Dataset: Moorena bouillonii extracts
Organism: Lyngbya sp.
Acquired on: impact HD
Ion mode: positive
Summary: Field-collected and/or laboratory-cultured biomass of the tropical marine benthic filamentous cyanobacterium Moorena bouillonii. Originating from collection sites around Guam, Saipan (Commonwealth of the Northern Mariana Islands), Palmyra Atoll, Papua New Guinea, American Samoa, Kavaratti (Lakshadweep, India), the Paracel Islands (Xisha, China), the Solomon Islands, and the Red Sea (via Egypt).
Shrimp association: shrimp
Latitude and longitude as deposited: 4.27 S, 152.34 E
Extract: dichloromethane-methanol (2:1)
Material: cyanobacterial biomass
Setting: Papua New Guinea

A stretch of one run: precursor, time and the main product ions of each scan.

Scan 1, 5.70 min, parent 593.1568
73.0132 208 | 221.0690 208 | 239.0803 470 | 266.9862 259 | 284.9974 773 | 285.9980 231 | 299.0510 538 | 355.0613 999 | 356.0618 306 | 357.0592 241

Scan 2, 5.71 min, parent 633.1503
223.0472 73 | 225.0431 50 | 284.9984 53 | 286.9956 52 | 299.0513 63 | 301.0480 66 | 355.0612 86 | 356.0617 79 | 357.0593 150 | 633.1497 999

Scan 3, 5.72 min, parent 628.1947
223.0470 486 | 225.0271 256 | 284.9975 407 | 299.0504 469 | 300.0510 137 | 355.0612 999 | 356.0622 359 | 357.0599 193 | 359.0200 246 | 371.0927 197

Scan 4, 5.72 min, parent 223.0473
151.0000 50 | 169.0132 65 | 190.9816 590 | 191.9824 61 | 192.9802 55 | 207.0149 671 | 208.0148 112 | 208.9942 999 | 209.9937 138 | 210.9923 87

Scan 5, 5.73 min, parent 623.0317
223.0468 113 | 299.0509 119 | 355.0613 235 | 393.9643 163 | 455.9832 129 | 475.9898 153 | 477.9863 298 | 540.0042 802 | 558.0154 259 | 623.0321 999

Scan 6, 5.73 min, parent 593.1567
167.0342 274 | 221.0676 215 | 239.0805 496 | 266.9861 310 | 284.9983 878 | 285.9978 206 | 299.0504 482 | 355.0612 999 | 356.0611 376 | 357.0587 210

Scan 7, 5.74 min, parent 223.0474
151.0013 80 | 169.0134 100 | 190.9820 709 | 191.9841 120 | 192.9783 74 | 207.0148 711 | 208.0144 91 | 208.9943 999 | 209.9947 153 | 210.9924 93

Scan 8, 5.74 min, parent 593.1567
73.0136 305 | 167.0341 235 | 239.0798 470 | 266.9860 389 | 284.9976 882 | 285.9993 216 | 299.0501 556 | 355.0610 999 | 356.0610 396 | 418.9895 208

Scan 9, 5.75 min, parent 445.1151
147.0414 43 | 149.0208 61 | 167.0343 78 | 187.0171 999 | 188.0215 62 | 205.0290 64 | 225.0258 61 | 341.0089 40 | 359.0204 143 | 360.0201 50

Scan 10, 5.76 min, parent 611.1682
223.0481 308 | 225.0274 242 | 266.9851 116 | 284.9972 582 | 299.0499 214 | 355.0613 999 | 356.0638 305 | 357.0584 183 | 359.0193 269 | 371.0939 191

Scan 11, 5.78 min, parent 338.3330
88.0437 46 | 134.0715 551 | 135.0738 35 | 256.2493 999 | 257.2527 186 | 266.1776 80 | 267.1839 57 | 338.3326 203

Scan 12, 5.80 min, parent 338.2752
134.0721 243 | 135.0763 22 | 256.2500 200 | 257.2545 27 | 266.1752 27 | 267.1853 50 | 268.1877 9 | 338.2751 999

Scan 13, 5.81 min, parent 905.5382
447.2809 101 | 567.2135 540 | 568.2203 197 | 569.2152 160 | 626.2286 322 | 627.2390 999 | 628.2365 605 | 629.2322 309 | 903.5755 107 | 905.5424 702

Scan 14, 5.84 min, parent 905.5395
567.2159 567 | 568.2205 256 | 569.2128 201 | 626.2342 290 | 627.2369 999 | 628.2394 433 | 629.2358 385 | 630.2347 111 | 903.5908 85 | 905.5396 861

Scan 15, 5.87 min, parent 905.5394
567.2173 524 | 568.2192 228 | 569.2143 146 | 626.2260 415 | 627.2383 999 | 628.2349 338 | 629.2328 233 | 630.2383 83 | 903.5681 112 | 905.5391 859

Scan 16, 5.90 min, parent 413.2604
97.0337 44 | 109.0380 46 | 119.0588 89 | 123.0887 49 | 170.9837 47 | 188.9946 233 | 301.1309 538 | 302.1329 95 | 411.3428 137 | 413.2597 999

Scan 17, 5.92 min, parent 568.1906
223.0470 394 | 225.0264 208 | 237.0645 999 | 238.0649 227 | 281.0385 237 | 284.9978 243 | 299.0503 793 | 300.0496 229 | 355.0618 625 | 356.0630 244

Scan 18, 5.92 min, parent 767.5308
413.2573 28 | 497.3092 72 | 498.3031 26 | 511.2860 120 | 512.2842 36 | 764.7128 29 | 765.4293 61 | 765.5114 139 | 765.6170 24 | 767.5291 999

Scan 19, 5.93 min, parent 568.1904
223.0473 358 | 225.0273 292 | 237.0642 999 | 238.0644 230 | 281.0389 245 | 284.9979 289 | 299.0505 852 | 300.0505 228 | 313.2637 166 | 355.0607 556

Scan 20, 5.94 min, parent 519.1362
147.0425 137 | 149.0219 290 | 167.0337 243 | 225.0263 116 | 281.0393 308 | 299.0501 999 | 300.0510 245 | 301.0486 182 | 344.9676 199 | 359.0201 104

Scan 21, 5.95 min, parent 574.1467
237.0627 110 | 238.0670 97 | 239.0644 78 | 300.0505 74 | 301.0493 115 | 302.0472 56 | 406.2411 87 | 571.5974 54 | 572.5764 61 | 574.1465 999

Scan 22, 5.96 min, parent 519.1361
147.0422 126 | 149.0218 317 | 167.0344 254 | 225.0277 105 | 281.0388 332 | 299.0507 999 | 300.0508 290 | 301.0494 165 | 344.9676 306 | 359.0191 120

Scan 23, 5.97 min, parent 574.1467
237.0636 93 | 238.0646 66 | 239.0632 89 | 240.0622 57 | 300.0516 59 | 301.0479 120 | 302.0483 75 | 357.0616 60 | 358.0589 58 | 574.1469 999

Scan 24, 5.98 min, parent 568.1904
223.0472 370 | 225.0271 287 | 237.0640 999 | 238.0644 238 | 281.0388 257 | 284.9977 313 | 299.0503 888 | 300.0511 258 | 355.0614 592 | 356.0626 203

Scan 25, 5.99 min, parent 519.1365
147.0426 135 | 149.0216 394 | 167.0341 382 | 225.0273 145 | 281.0386 339 | 299.0503 999 | 300.0507 299 | 301.0480 170 | 344.9683 309 | 345.9690 117

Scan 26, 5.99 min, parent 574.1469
237.0646 90 | 238.0661 87 | 239.0639 87 | 300.0495 59 | 301.0494 97 | 302.0492 62 | 356.0643 51 | 357.0597 55 | 358.0603 63 | 574.1465 999

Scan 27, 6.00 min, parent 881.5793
289.2021 55 | 347.2115 59 | 557.3392 144 | 558.3467 50 | 709.4659 59 | 710.4806 34 | 878.5311 40 | 879.4955 36 | 879.5535 63 | 881.5815 999

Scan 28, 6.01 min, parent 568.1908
223.0474 380 | 225.0270 279 | 237.0641 999 | 238.0644 221 | 281.0391 258 | 284.9981 355 | 299.0505 866 | 300.0513 234 | 355.0615 575 | 356.0623 243

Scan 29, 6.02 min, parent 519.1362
147.0420 118 | 149.0219 276 | 167.0342 342 | 225.0274 112 | 239.0795 109 | 281.0388 310 | 299.0502 999 | 300.0519 288 | 301.0480 167 | 344.9673 250

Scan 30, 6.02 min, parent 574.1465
237.0645 67 | 238.0650 63 | 239.0613 76 | 300.0531 78 | 301.0482 73 | 302.0498 75 | 357.0584 58 | 358.0587 49 | 359.0591 42 | 574.1465 999

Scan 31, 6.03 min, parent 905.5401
567.2155 602 | 568.2188 253 | 569.2129 187 | 626.2315 418 | 627.2375 999 | 628.2361 485 | 629.2378 413 | 630.2360 180 | 903.5690 222 | 905.5372 893

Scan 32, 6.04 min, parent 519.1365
147.0429 130 | 149.0221 315 | 167.0341 326 | 225.0276 94 | 239.0801 84 | 281.0398 267 | 299.0504 999 | 300.0513 253 | 301.0472 123 | 344.9682 213

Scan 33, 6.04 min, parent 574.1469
237.0635 98 | 239.0625 118 | 299.0517 58 | 300.0517 90 | 301.0502 106 | 357.0615 69 | 571.6002 101 | 572.5790 57 | 572.6113 84 | 574.1462 999

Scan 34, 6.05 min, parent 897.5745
347.2120 80 | 557.3443 61 | 573.3402 57 | 725.4639 32 | 726.4642 37 | 741.4570 175 | 742.4620 102 | 743.4659 34 | 895.5577 108 | 897.5731 999

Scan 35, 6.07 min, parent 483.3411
105.0400 52 | 149.1081 53 | 237.0955 88 | 295.1411 57 | 423.3167 999 | 424.3198 478 | 480.3680 54 | 481.2361 76 | 481.3480 963 | 483.3408 245

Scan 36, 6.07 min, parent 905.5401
567.2142 480 | 568.2174 248 | 569.2146 191 | 626.2274 420 | 627.2366 999 | 628.2387 513 | 629.2383 355 | 630.2359 118 | 903.5692 129 | 905.5391 908

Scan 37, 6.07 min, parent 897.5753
289.2019 68 | 347.2069 56 | 557.3465 77 | 573.3344 44 | 725.4641 45 | 741.4532 196 | 742.4580 122 | 743.4658 54 | 895.5584 181 | 897.5728 999

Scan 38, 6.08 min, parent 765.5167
291.1825 55 | 497.3068 96 | 509.2697 93 | 510.2760 36 | 589.4841 19 | 762.5897 22 | 762.7079 69 | 763.4890 44 | 763.7106 43 | 765.5159 999

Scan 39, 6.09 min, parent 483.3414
81.0364 45 | 93.0392 31 | 95.0556 88 | 135.0919 50 | 237.0966 44 | 423.3168 999 | 424.3216 266 | 425.3220 62 | 481.3359 32 | 483.3395 280

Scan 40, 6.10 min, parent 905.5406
567.2159 442 | 568.2234 210 | 569.2153 171 | 626.2280 351 | 627.2364 999 | 628.2398 561 | 629.2346 331 | 630.2393 119 | 903.5763 159 | 905.5385 832

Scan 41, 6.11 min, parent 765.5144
291.1859 39 | 423.3166 31 | 497.3054 91 | 509.2690 82 | 762.6248 45 | 762.6956 89 | 763.4993 162 | 763.5914 37 | 763.6996 47 | 765.5159 999

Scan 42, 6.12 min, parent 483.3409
81.0368 32 | 95.0561 35 | 423.3174 999 | 424.3197 335 | 425.3221 32 | 483.3402 251

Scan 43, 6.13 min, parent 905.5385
567.2153 529 | 568.2175 176 | 569.2112 209 | 626.2296 318 | 627.2379 999 | 628.2354 459 | 629.2344 395 | 630.2397 132 | 903.5721 131 | 905.5389 757

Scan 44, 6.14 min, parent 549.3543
137.1077 60 | 237.0658 58 | 377.1826 86 | 493.3676 86 | 511.2929 116 | 512.2909 60 | 546.3556 60 | 547.3482 65 | 547.4303 55 | 549.3553 999

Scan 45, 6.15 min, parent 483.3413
81.0377 30 | 93.0397 34 | 95.0551 49 | 423.3177 999 | 424.3208 299 | 425.3286 70 | 481.3657 39 | 483.3424 222

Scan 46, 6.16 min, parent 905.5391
567.2148 494 | 568.2164 220 | 569.2142 175 | 626.2300 352 | 627.2377 999 | 628.2371 562 | 629.2364 300 | 630.2379 126 | 903.5706 154 | 905.5399 863

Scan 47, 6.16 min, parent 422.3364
198.0724 519 | 199.0772 78 | 310.2060 999 | 311.2079 243 | 422.3371 336

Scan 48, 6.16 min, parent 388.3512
105.0410 999 | 106.0454 55 | 122.0705 240 | 123.0529 54 | 148.9979 122 | 173.1167 42 | 225.0278 89 | 284.2784 73 | 386.2591 102 | 388.3523 225

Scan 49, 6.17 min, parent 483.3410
95.0555 44 | 105.0394 32 | 137.1088 31 | 423.3175 999 | 424.3212 247 | 425.3187 41 | 481.3640 110 | 483.3388 188

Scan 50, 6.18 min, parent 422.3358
198.0730 593 | 199.0763 87 | 310.2065 999 | 311.2090 236 | 312.2132 37 | 422.3362 291

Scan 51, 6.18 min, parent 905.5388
483.3409 145 | 567.2150 601 | 568.2171 136 | 569.2138 223 | 626.2297 344 | 627.2368 999 | 628.2385 394 | 629.2357 366 | 903.5725 158 | 905.5403 878

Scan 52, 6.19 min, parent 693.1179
223.0541 17 | 301.0475 23 | 311.2839 261 | 312.2890 60 | 420.9819 21 | 601.5296 19 | 689.6205 186 | 690.6203 286 | 691.4805 27 | 693.1192 999

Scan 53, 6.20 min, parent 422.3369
198.0725 665 | 199.0770 97 | 310.2058 999 | 311.2100 233 | 312.2121 31 | 422.3360 333

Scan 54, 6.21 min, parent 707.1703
223.0476 70 | 284.9985 69 | 299.0485 77 | 301.0481 53 | 355.0623 116 | 356.0627 102 | 357.0593 181 | 359.0204 64 | 361.0179 76 | 707.1708 999

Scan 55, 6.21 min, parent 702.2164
223.0468 387 | 225.0280 164 | 284.9973 285 | 299.0510 464 | 355.0622 999 | 356.0625 391 | 357.0594 198 | 359.0202 421 | 371.0934 264 | 429.0833 228

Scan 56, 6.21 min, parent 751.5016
311.2495 42 | 312.2577 22 | 495.2906 729 | 496.2921 182 | 497.2911 53 | 748.6907 35 | 751.4988 999

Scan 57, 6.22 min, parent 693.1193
167.0334 24 | 311.2841 393 | 312.2861 80 | 330.3055 23 | 401.9828 28 | 689.6230 279 | 690.5253 27 | 690.6208 433 | 691.4655 30 | 693.1179 999

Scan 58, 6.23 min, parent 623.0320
331.9445 104 | 393.9639 182 | 413.9719 122 | 415.9681 123 | 455.9838 164 | 475.9905 191 | 477.9857 323 | 540.0042 852 | 558.0159 289 | 623.0312 999

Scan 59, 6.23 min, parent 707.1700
223.0470 60 | 299.0512 69 | 301.0484 61 | 355.0618 91 | 356.0638 100 | 357.0600 150 | 359.0193 54 | 361.0185 81 | 373.0919 46 | 707.1715 999

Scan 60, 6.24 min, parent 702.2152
223.0475 418 | 225.0278 173 | 284.9984 306 | 299.0507 490 | 355.0616 999 | 356.0617 401 | 357.0610 197 | 359.0203 508 | 371.0935 250 | 429.0836 232

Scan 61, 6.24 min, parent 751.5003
237.2068 24 | 311.2452 40 | 313.2556 23 | 495.2899 683 | 496.2931 201 | 497.2983 39 | 748.6913 54 | 749.5225 32 | 749.7104 22 | 751.4971 999

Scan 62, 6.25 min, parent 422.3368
198.0729 566 | 199.0770 82 | 310.2060 999 | 311.2103 208 | 422.3367 290

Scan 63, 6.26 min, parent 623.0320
331.9442 119 | 393.9651 230 | 413.9717 148 | 415.9670 144 | 455.9827 213 | 475.9912 235 | 477.9859 374 | 540.0045 923 | 558.0156 298 | 623.0323 999

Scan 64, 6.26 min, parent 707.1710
223.0473 72 | 284.9973 49 | 299.0520 62 | 301.0496 51 | 355.0602 112 | 356.0627 85 | 357.0607 148 | 360.0227 47 | 361.0197 68 | 707.1707 999

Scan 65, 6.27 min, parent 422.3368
123.0176 62 | 148.9988 193 | 198.0739 783 | 199.0733 135 | 251.1079 62 | 310.2051 999 | 311.2103 174 | 312.2127 64 | 420.2635 66 | 422.3366 339

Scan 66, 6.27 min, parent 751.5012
311.2458 53 | 495.2904 747 | 496.2935 196 | 497.2952 51 | 748.7029 51 | 749.4850 23 | 751.4994 999

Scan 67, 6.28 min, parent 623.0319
331.9441 114 | 393.9639 201 | 413.9705 143 | 415.9658 149 | 455.9834 176 | 475.9892 212 | 477.9854 360 | 540.0042 923 | 558.0148 326 | 623.0314 999

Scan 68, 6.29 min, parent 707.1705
223.0468 67 | 284.9982 43 | 299.0518 56 | 301.0494 52 | 355.0611 87 | 356.0618 84 | 357.0600 141 | 359.0204 48 | 361.0193 55 | 707.1700 999

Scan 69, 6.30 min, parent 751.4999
307.2132 23 | 311.2496 51 | 312.2485 26 | 495.2901 722 | 496.2929 220 | 497.2965 43 | 748.6927 57 | 749.4868 42 | 749.6965 44 | 751.4986 999

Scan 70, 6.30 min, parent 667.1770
149.0224 248 | 225.0267 309 | 239.0782 281 | 283.2511 424 | 311.2847 505 | 341.0090 332 | 359.0206 999 | 360.0214 329 | 361.0183 247 | 429.0824 298

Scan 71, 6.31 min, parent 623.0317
331.9447 107 | 393.9640 203 | 413.9719 122 | 415.9666 115 | 455.9827 170 | 475.9911 196 | 477.9855 323 | 540.0040 838 | 558.0153 269 | 623.0318 999

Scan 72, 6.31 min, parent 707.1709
223.0480 73 | 284.9986 77 | 286.9949 68 | 299.0501 75 | 355.0618 112 | 356.0610 115 | 357.0587 183 | 360.0208 57 | 361.0186 65 | 707.1700 999

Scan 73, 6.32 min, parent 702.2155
223.0479 410 | 225.0280 192 | 284.9981 331 | 299.0506 534 | 355.0605 999 | 356.0618 408 | 357.0608 247 | 359.0207 318 | 371.0922 272 | 429.0817 184

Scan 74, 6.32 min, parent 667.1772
225.0270 222 | 239.0784 168 | 283.2520 905 | 284.2548 127 | 311.2847 999 | 312.2881 184 | 341.0089 190 | 355.0616 145 | 359.0227 450 | 374.2640 244

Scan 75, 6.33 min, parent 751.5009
221.0971 108 | 495.2899 505 | 496.2928 124 | 547.3722 104 | 627.6082 119 | 748.5147 112 | 748.6982 412 | 749.4877 277 | 749.6973 218 | 751.4967 999

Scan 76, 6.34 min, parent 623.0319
331.9450 113 | 393.9640 192 | 413.9710 139 | 415.9663 130 | 455.9826 199 | 475.9899 217 | 477.9854 356 | 540.0040 928 | 558.0152 308 | 623.0316 999

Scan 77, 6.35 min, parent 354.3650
116.0818 34 | 158.1314 32 | 284.2842 337 | 285.2845 65 | 352.3477 15 | 354.3649 999

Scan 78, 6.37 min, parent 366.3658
102.0620 44 | 284.2831 999 | 285.2880 170 | 366.3648 337

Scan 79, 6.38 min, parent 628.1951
223.0473 368 | 225.0260 259 | 284.9972 409 | 299.0509 425 | 355.0616 999 | 356.0613 218 | 357.0593 251 | 359.0217 258 | 371.0912 195 | 625.0408 233

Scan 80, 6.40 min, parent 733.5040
371.2164 199 | 573.3908 171 | 655.4702 591 | 656.4805 168 | 673.4819 739 | 674.4838 285 | 715.4970 295 | 730.6479 177 | 731.5009 403 | 733.5021 999

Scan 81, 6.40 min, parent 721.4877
105.0408 92 | 467.2591 121 | 495.2925 133 | 496.2916 54 | 658.4937 86 | 718.5108 134 | 718.6503 127 | 719.5162 107 | 719.6525 105 | 721.4857 999

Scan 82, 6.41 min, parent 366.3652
130.1329 97 | 199.9489 35 | 284.2832 999 | 285.2859 234 | 366.3642 619

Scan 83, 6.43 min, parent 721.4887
104.0335 68 | 105.0414 116 | 467.2578 91 | 495.2893 185 | 658.4954 118 | 718.5135 162 | 718.6561 217 | 719.5154 167 | 719.6646 117 | 721.4869 999

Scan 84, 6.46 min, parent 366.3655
284.2841 999 | 285.2839 151 | 366.3643 569

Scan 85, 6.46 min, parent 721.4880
105.0415 113 | 283.2155 56 | 467.2582 82 | 495.2887 133 | 658.4819 82 | 718.5161 127 | 718.6558 173 | 719.5144 90 | 719.6583 91 | 721.4866 999

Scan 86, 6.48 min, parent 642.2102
223.0473 213 | 237.0640 747 | 238.0646 169 | 284.9973 333 | 299.0505 416 | 355.0619 999 | 356.0621 351 | 357.0598 183 | 359.0201 195 | 371.0939 161

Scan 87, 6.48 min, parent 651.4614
221.0987 84 | 268.2513 292 | 287.1504 156 | 289.1663 77 | 573.4222 177 | 591.4349 202 | 592.4412 97 | 648.1680 739 | 649.1631 999 | 649.4519 101

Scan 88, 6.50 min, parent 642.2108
223.0471 200 | 237.0640 806 | 238.0650 179 | 284.9977 332 | 299.0504 499 | 355.0612 999 | 356.0625 328 | 357.0599 179 | 359.0200 223 | 371.0939 170

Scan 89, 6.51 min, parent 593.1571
149.0223 223 | 221.0690 199 | 239.0792 421 | 266.9846 270 | 284.9982 784 | 285.9991 187 | 299.0509 513 | 355.0606 999 | 356.0620 290 | 590.5624 196

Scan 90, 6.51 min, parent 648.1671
237.0642 174 | 238.0652 152 | 239.0615 150 | 300.0529 92 | 301.0478 97 | 355.0609 101 | 356.0633 132 | 357.0611 256 | 358.0578 275 | 648.1670 999

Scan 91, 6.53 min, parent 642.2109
223.0472 240 | 237.0639 822 | 238.0648 181 | 284.9980 392 | 299.0508 495 | 355.0613 999 | 356.0618 350 | 357.0599 209 | 359.0205 270 | 371.0932 162

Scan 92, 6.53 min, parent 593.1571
149.0214 245 | 167.0343 193 | 221.0679 211 | 239.0790 434 | 266.9862 235 | 284.9978 755 | 285.9973 200 | 299.0510 490 | 355.0616 999 | 356.0622 319

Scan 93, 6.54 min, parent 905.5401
567.2145 515 | 568.2178 202 | 569.2131 193 | 626.2283 333 | 627.2368 999 | 628.2359 373 | 629.2339 328 | 630.2425 120 | 903.5662 139 | 905.5390 990

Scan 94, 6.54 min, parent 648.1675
237.0641 189 | 238.0648 142 | 239.0634 170 | 286.9946 81 | 301.0489 105 | 355.0606 90 | 356.0615 174 | 357.0601 250 | 358.0608 187 | 648.1669 999

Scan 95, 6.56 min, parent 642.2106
223.0476 230 | 237.0638 887 | 238.0642 190 | 284.9976 407 | 299.0505 516 | 355.0613 999 | 356.0619 385 | 357.0591 195 | 359.0204 264 | 371.0934 158

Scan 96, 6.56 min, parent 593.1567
149.0221 209 | 221.0676 231 | 239.0794 480 | 266.9858 270 | 284.9971 899 | 285.9978 211 | 299.0502 569 | 355.0611 999 | 356.0622 342 | 357.0586 230

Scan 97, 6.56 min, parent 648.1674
237.0640 170 | 238.0654 134 | 239.0639 129 | 301.0492 105 | 355.0608 89 | 356.0623 156 | 357.0592 262 | 358.0600 197 | 359.0580 91 | 648.1669 999

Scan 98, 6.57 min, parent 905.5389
567.2150 587 | 568.2165 214 | 569.2135 205 | 626.2283 363 | 627.2368 999 | 628.2372 482 | 629.2359 369 | 630.2368 95 | 903.5743 100 | 905.5383 960

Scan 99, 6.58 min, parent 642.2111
223.0472 229 | 237.0639 863 | 238.0650 187 | 284.9976 414 | 299.0506 545 | 355.0616 999 | 356.0616 344 | 357.0591 202 | 359.0203 270 | 371.0939 156

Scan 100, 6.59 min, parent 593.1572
149.0216 227 | 167.0343 196 | 239.0794 487 | 266.9861 292 | 284.9975 786 | 285.9982 210 | 299.0499 539 | 355.0609 999 | 356.0621 376 | 357.0596 190

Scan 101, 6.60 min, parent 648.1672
237.0636 122 | 238.0640 108 | 239.0618 139 | 286.9956 58 | 301.0480 111 | 355.0606 85 | 356.0613 147 | 357.0583 181 | 358.0595 164 | 648.1656 999

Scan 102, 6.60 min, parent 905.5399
567.2154 559 | 568.2167 165 | 569.2134 195 | 626.2292 338 | 627.2358 999 | 628.2382 450 | 629.2338 388 | 630.2375 112 | 903.5731 103 | 905.5389 772

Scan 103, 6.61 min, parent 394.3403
134.0716 124 | 135.0750 11 | 322.2439 25 | 323.2493 30 | 324.2540 7 | 355.2448 5 | 392.3271 5 | 394.3402 999

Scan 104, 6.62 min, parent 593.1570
149.0221 230 | 167.0341 219 | 221.0681 172 | 239.0797 485 | 266.9865 213 | 284.9977 898 | 285.9996 230 | 299.0503 523 | 355.0607 999 | 356.0625 283

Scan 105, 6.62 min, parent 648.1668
237.0635 223 | 238.0647 212 | 239.0636 174 | 268.2500 125 | 301.0491 147 | 355.0608 107 | 356.0612 132 | 357.0598 312 | 358.0586 226 | 648.1667 999

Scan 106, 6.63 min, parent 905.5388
394.3417 175 | 567.2141 579 | 568.2177 250 | 569.2115 193 | 626.2287 374 | 627.2371 999 | 628.2373 444 | 629.2349 329 | 903.5756 152 | 905.5388 859

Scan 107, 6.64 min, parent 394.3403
134.0716 141 | 135.0751 14 | 322.2432 27 | 323.2500 35 | 324.2538 7 | 394.3404 999

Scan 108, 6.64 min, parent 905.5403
394.3402 336 | 567.2153 572 | 568.2181 244 | 569.2131 224 | 626.2292 351 | 627.2368 999 | 628.2387 434 | 629.2342 365 | 903.5740 143 | 905.5398 899

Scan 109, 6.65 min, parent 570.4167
135.0550 278 | 151.0520 797 | 153.0696 516 | 177.0702 400 | 213.1113 225 | 229.1062 388 | 231.1226 999 | 237.0624 216 | 311.2489 324 | 413.2985 379

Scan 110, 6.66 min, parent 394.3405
134.0717 147 | 135.0751 14 | 322.2434 29 | 323.2505 34 | 324.2543 8 | 394.3404 999

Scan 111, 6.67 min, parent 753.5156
311.2475 291 | 312.2512 23 | 495.2908 548 | 496.2914 135 | 497.3023 95 | 498.3044 27 | 750.5268 85 | 750.6800 28 | 751.5284 41 | 753.5154 999

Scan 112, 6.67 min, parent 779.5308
311.2498 45 | 312.2523 31 | 355.0619 60 | 394.3412 34 | 495.2899 732 | 496.2942 179 | 497.2979 40 | 776.7201 40 | 777.5143 30 | 779.5308 999

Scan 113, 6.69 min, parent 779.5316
299.0504 30 | 311.2487 42 | 355.0620 67 | 356.0628 25 | 359.0227 24 | 394.3435 26 | 495.2896 553 | 496.2948 158 | 497.2977 32 | 779.5303 999

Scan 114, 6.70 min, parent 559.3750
105.0420 9 | 147.0935 9 | 191.0882 10 | 311.2820 9 | 503.4058 8 | 556.5784 125 | 557.4356 77 | 557.4890 39 | 557.5831 62 | 559.3745 999

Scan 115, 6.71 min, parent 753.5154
311.2477 759 | 312.2511 90 | 394.3380 76 | 495.2899 435 | 496.2950 125 | 497.3041 181 | 498.3098 64 | 750.5256 112 | 751.5237 76 | 753.5165 999

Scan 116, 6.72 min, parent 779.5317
237.2047 20 | 299.0510 32 | 311.2480 48 | 355.0623 70 | 356.0617 27 | 359.0203 24 | 495.2895 647 | 496.2930 170 | 497.2954 26 | 779.5317 999

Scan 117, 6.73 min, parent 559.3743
105.0401 16 | 109.0751 14 | 311.2846 13 | 394.3347 15 | 556.5781 208 | 557.3776 14 | 557.4353 52 | 557.4922 26 | 557.5803 101 | 559.3729 999

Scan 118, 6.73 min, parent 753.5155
311.2478 999 | 312.2508 122 | 394.3398 40 | 495.2891 317 | 496.2915 89 | 497.3048 83 | 717.5058 34 | 750.5162 60 | 751.5215 43 | 753.5151 655
